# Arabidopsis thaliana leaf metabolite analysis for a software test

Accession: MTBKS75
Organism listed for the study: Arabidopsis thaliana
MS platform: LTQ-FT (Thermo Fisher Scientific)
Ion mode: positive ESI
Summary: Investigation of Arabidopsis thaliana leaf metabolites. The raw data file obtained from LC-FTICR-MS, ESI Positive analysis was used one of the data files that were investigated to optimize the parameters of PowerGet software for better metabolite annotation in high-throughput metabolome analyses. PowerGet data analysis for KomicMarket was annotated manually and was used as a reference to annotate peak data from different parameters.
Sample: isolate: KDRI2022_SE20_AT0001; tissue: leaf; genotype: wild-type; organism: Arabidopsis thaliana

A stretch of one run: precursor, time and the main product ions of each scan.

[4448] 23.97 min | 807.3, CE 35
- 70-100%: 775.2
- 30-70%: 613.1
- 10-30%: 645.1
- 0-10%: 652.2, 684.1

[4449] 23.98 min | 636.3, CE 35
- 70-100%: 289.1, 361.1, 618.2
- 30-70%: 475.3, 592.3
- 10-30%: 221.3, 300.0, 416.4, 508.1, 512.4, 520.2, 536.6, 600.3, 606.4

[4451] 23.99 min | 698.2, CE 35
- 70-100%: 341.0, 546.7
- 0-10%: 207.2, 323.0, 381.1, 385.1, 413.1, 487.1, 680.5

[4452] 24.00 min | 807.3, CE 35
- 70-100%: 775.2
- 30-70%: 613.2
- 10-30%: 645.2
- 0-10%: 652.2, 684.1

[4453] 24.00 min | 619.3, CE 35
- 70-100%: 575.2, 601.2
- 30-70%: 452.2
- 0-10%: 460.1

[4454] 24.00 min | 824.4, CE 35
- 70-100%: 662.1
- 30-70%: 644.2, 780.2
- 10-30%: 539.1, 614.0, 630.3, 660.3, 661.1, 701.5, 788.2, 790.7, 792.0, 805.4, 806.3

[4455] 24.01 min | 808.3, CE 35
- 70-100%: 776.2
- 30-70%: 614.3, 775.2
- 10-30%: 613.2, 645.1, 646.1
- 0-10%: 652.2, 653.2, 684.1, 685.1

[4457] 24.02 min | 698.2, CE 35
- 70-100%: 340.9, 546.9
- 10-30%: 546.2
- 0-10%: 207.2, 323.1, 381.1, 385.1, 413.0, 487.1

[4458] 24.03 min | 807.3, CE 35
- 70-100%: 775.2
- 30-70%: 613.2
- 10-30%: 645.2
- 0-10%: 652.3, 684.1

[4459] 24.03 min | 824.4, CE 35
- 70-100%: 662.2
- 30-70%: 701.3, 792.4
- 10-30%: 389.4, 539.0, 612.2, 640.2, 644.1, 661.1, 700.1, 734.4, 738.1, 770.7, 806.4

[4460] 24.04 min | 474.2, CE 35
- 70-100%: 334.9
- 10-30%: 231.0, 316.9
- 0-10%: 213.1, 299.0

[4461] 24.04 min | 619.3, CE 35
- 70-100%: 575.2, 601.1
- 30-70%: 452.2
- 0-10%: 287.1, 460.2, 496.1, 574.6
